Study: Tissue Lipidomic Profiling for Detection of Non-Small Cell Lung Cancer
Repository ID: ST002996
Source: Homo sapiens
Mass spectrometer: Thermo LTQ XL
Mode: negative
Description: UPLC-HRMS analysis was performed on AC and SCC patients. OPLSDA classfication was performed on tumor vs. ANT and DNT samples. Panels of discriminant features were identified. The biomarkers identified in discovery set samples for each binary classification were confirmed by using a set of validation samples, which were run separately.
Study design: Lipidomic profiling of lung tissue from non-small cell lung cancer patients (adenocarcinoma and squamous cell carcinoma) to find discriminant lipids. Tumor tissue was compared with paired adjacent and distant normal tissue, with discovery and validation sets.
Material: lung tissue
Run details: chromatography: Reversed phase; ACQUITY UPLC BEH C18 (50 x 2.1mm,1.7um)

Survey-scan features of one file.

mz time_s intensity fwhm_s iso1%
627.5307 588 1.2e6 24 39
601.5152 588 6.9e5 23 -
773.5529 590 6.7e5 25 -
600.5118 591 1.6e6 23 -
806.5904 594 9.5e6 22 48
678.5279 596 1.3e6 18 49
118.0030 596 1.1e6 16 -
112.9839 597 8.0e5 30 4
753.5599 598 2.1e6 93 28
802.5584 599 2.3e6 33 41
866.5889 599 5.9e5 71 -
803.6268 602 5.5e6 31 51
636.5562 602 1.7e6 25 49
840.5740 602 1.1e6 36 47
662.5720 602 9.1e5 34 53
703.5435 602 7.6e5 43 49
726.5432 603 7.3e6 40 47
145.9980 603 6.8e5 10 -
832.6063 605 2.0e7 30 51
774.5652 609 2.3e6 22 -
118.0030 609 8.8e5 6 -
835.6154 609 6.2e5 30 22
855.6583 610 1.1e7 31 56
794.5691 610 5.0e6 23 50
764.5553 613 8.6e5 31 58
829.6426 614 2.6e6 29 53
857.6645 614 1.8e6 31 -
145.9981 614 7.2e5 29 -
689.5909 614 6.6e5 43 -
858.6217 616 9.0e5 47 54
609.5566 632 5.9e5 24 28
688.5875 635 1.3e6 45 -
865.5750 637 6.8e5 46 -
112.9839 644 8.9e5 29 4
612.5564 646 6.7e5 27 -
714.5433 647 1.1e6 56 43
800.6245 647 8.7e5 26 51
118.0031 653 9.6e5 161 -
744.5548 654 3.4e7 26 46
852.6555 655 7.0e5 29 53
842.5905 661 5.0e6 34 52
145.9981 662 6.4e5 27 -
770.5693 664 9.6e5 55 51
843.6587 666 1.6e6 44 -
145.9981 666 6.1e5 8 -
112.9839 667 8.9e5 6 3
844.6620 670 8.7e5 43 -
857.6732 670 7.9e5 34 54
816.5750 673 5.1e6 35 53
875.6846 675 1.0e6 34 -
145.9981 675 5.8e5 5 -
112.9839 677 9.5e5 15 -
876.6880 678 5.9e5 32 31
778.5753 680 6.4e6 33 51
868.6060 680 7.6e5 33 51
817.6422 680 7.3e5 29 55
112.9839 693 1.1e6 15 -
792.6115 694 9.7e5 31 48
145.9981 696 5.8e5 57 -
112.9839 710 1.2e6 8 -
112.9839 717 1.3e6 9 -
702.5434 726 8.6e5 39 43
728.5592 738 8.0e6 48 46
112.9839 745 1.4e6 9 -
732.5750 753 1.4e6 56 49
124.9976 756 9.8e5 25 -
776.9581 756 9.6e5 23 85
797.6501 756 6.4e5 37 54
145.9980 759 6.6e5 13 -
857.6749 760 4.1e7 35 52
124.9976 762 1.1e6 6 7
124.9976 766 1.4e6 24 -
145.9980 766 6.4e5 13 -
706.5592 767 2.4e6 23 48
730.5728 767 1.8e6 28 42
754.5743 767 1.4e6 38 -
1016.7240 767 9.3e5 50 67
628.5430 767 6.4e5 42 45
638.5719 770 6.1e6 43 44
760.5969 772 7.3e5 34 -
755.5777 772 7.0e5 38 -
758.5904 775 6.1e6 31 47
112.9838 775 1.3e6 13 -
145.9980 775 6.9e5 6 -
691.6066 779 9.6e6 42 -
680.5742 781 2.3e6 36 -
112.9839 781 1.2e6 13 -
145.9980 783 6.5e5 13 -
664.5876 792 7.5e6 29 42
707.5930 792 1.9e6 34 47
681.5776 792 1.7e6 32 54
769.6216 792 8.7e5 18 45
118.0030 792 8.5e5 33 -
654.5586 792 8.3e5 24 -
655.5620 792 7.4e5 45 53
112.9840 795 9.9e5 8 -
690.6035 796 2.0e7 42 -
890.6382 796 7.0e5 16 61
883.6895 799 1.0e6 42 62
854.6714 800 2.6e7 12 55
831.6585 800 1.6e7 45 52
844.6424 800 2.3e6 7 56
922.6572 800 1.4e6 8 54
716.6187 800 8.7e5 15 47
830.5899 800 8.5e5 37 -
871.6592 800 7.3e5 7 38
780.5900 802 2.1e6 17 51
798.6005 802 1.8e6 17 48
772.5846 804 3.0e6 12 49
818.6270 804 1.3e6 10 45
822.6003 804 9.3e5 9 66
828.6559 805 1.8e7 10 55
859.6875 805 1.5e7 12 51
843.5936 805 7.2e5 38 -
870.6214 806 7.0e6 17 53
640.5874 806 9.0e5 13 42
817.5780 806 7.8e5 37 -
833.6724 807 5.3e6 10 47
844.6061 809 2.1e7 14 53
871.6902 809 4.6e6 14 55
678.6032 810 1.0e7 13 46
710.6297 810 2.6e6 10 45
896.6380 810 1.4e6 14 60
766.5380 810 8.1e5 40 46
788.5433 811 8.3e6 53 47
816.5745 811 1.7e6 37 -
842.5899 811 1.4e6 38 -
885.5482 811 1.1e6 33 57
863.5639 811 7.5e5 30 -
894.6206 811 5.9e5 10 55
845.6742 812 2.2e7 10 55
652.5876 812 3.6e6 9 44
775.5476 812 9.1e5 37 70
877.6997 813 1.9e6 13 54
922.6913 813 1.7e6 10 61
704.6188 813 1.0e6 12 58
746.5909 813 6.9e5 13 55
684.6138 813 5.8e5 12 43
708.6154 814 7.1e5 12 -
668.5744 814 6.5e5 12 66
896.6746 815 7.8e5 9 49
786.5278 815 5.9e5 40 -
700.5274 817 6.9e5 43 44
742.5382 817 6.6e5 39 47
832.6195 818 3.7e6 8 52
875.6847 818 1.2e6 9 54
730.5742 819 1.1e6 13 54
898.6888 819 1.0e6 10 60
756.5899 820 4.5e6 12 48
806.6063 820 2.4e6 12 54
782.6057 820 2.3e6 15 51
842.6711 821 5.1e6 7 55
1180.7922 821 3.2e6 8 71
676.6238 821 1.2e6 8 52
874.6994 822 1.2e6 8 -
650.6084 822 8.7e5 7 44
777.4599 822 5.7e5 36 -
858.6230 824 1.4e6 7 45
848.6921 824 7.4e5 8 25
759.6071 824 5.9e5 9 -
885.7049 825 7.0e6 10 59
709.6089 825 2.8e6 16 45
808.6208 825 1.9e6 14 56
692.6194 826 2.3e8 10 45
682.5899 826 5.5e6 15 53
646.6122 826 3.5e6 10 51
751.5463 826 1.1e6 36 -
173.1561 826 6.4e5 9 -
760.6057 827 1.1e7 13 50
859.6903 828 1.2e8 12 56
1018.7398 828 2.2e6 12 66
799.6657 828 1.9e6 12 52
927.6764 828 1.3e6 17 49
124.9976 828 1.1e6 18 -
849.6606 828 6.3e5 16 39
145.9981 828 5.8e5 110 -
666.6034 829 5.8e7 9 47
718.6341 829 3.5e6 10 55
750.5431 829 2.2e6 41 -
118.0030 829 7.9e5 28 -
734.5902 830 4.1e6 9 41
656.5739 830 1.8e6 10 43
872.6822 830 9.4e5 10 56
620.5965 830 9.3e5 8 49
834.6326 830 7.9e5 20 43
698.6283 832 6.4e5 9 56
826.6314 833 1.2e6 13 57
771.6374 834 8.5e5 9 44
800.6159 835 2.3e6 8 53
850.6302 835 6.3e5 7 58
856.6870 836 2.5e7 8 52
924.6712 836 7.0e5 9 59
872.6372 839 8.6e6 17 52
695.6373 839 7.2e6 10 26
763.6243 839 6.5e5 12 29
862.7065 840 5.1e6 10 28
669.6224 840 1.7e6 9 22
112.9839 840 1.2e6 39 -
706.6343 841 4.4e6 14 48
873.7057 843 5.4e6 12 58
712.6458 843 1.5e6 8 45
697.6092 843 6.6e5 12 44
680.6190 844 2.0e7 8 45
748.6058 844 1.8e6 12 58
670.5901 844 9.8e5 12 51
112.9839 847 1.3e6 5 -
810.6368 848 1.9e6 9 48
784.6211 848 1.6e6 10 53
118.0030 848 7.1e5 10 -
834.6380 848 5.6e5 9 49
870.7021 850 7.3e5 9 -
652.6239 851 6.3e5 7 41
678.6393 852 1.6e6 9 50
720.6499 855 5.1e6 9 52
112.9839 855 1.6e6 15 -
788.6377 855 6.6e5 7 45
960.7412 857 7.7e5 9 48
694.6349 858 9.2e7 9 47
887.7207 858 3.8e6 10 60
648.6276 858 1.3e6 9 50
986.7565 858 6.1e5 9 57
684.6059 859 6.2e6 13 47
762.6215 859 5.2e6 19 48
711.6245 859 3.2e6 14 41
1009.7461 859 1.2e6 8 66
1035.7615 859 8.1e5 10 71
118.0030 859 7.1e5 13 -
828.6476 862 2.0e6 8 52
697.6529 869 3.0e6 10 24
112.9839 869 1.9e6 10 -
764.6349 869 1.3e6 12 42
708.6502 872 3.6e6 12 47
812.6527 872 8.5e5 9 53
776.6372 872 7.2e5 9 49
838.6682 872 6.0e5 9 58
1011.7622 878 1.1e6 11 68
680.6553 878 7.9e5 7 51
1037.7778 879 6.6e5 11 73
112.9840 883 2.0e6 27 -
722.6659 884 2.0e6 7 50
723.4777 900 1.9e6 10 88
112.9840 920 1.1e6 5 -
112.9840 930 1.1e6 10 -
112.9840 941 1.3e6 11 -
112.9840 955 1.7e6 13 -
231.9308 958 5.9e5 35 -
124.9977 960 7.2e5 78 -
181.0705 960 7.0e5 11 6
112.9840 962 2.2e6 13 -
112.9840 973 2.4e6 5 -
170.8319 975 7.6e5 35 5
112.9840 1005 2.9e6 19 -
112.9840 1034 3.1e6 13 -
112.9840 1039 3.2e6 5 -
124.9977 1039 6.5e5 14 -
124.9977 1050 7.0e5 7 -
112.9840 1052 3.1e6 13 -
112.9840 1065 3.0e6 6 -
112.9840 1071 2.9e6 12 -
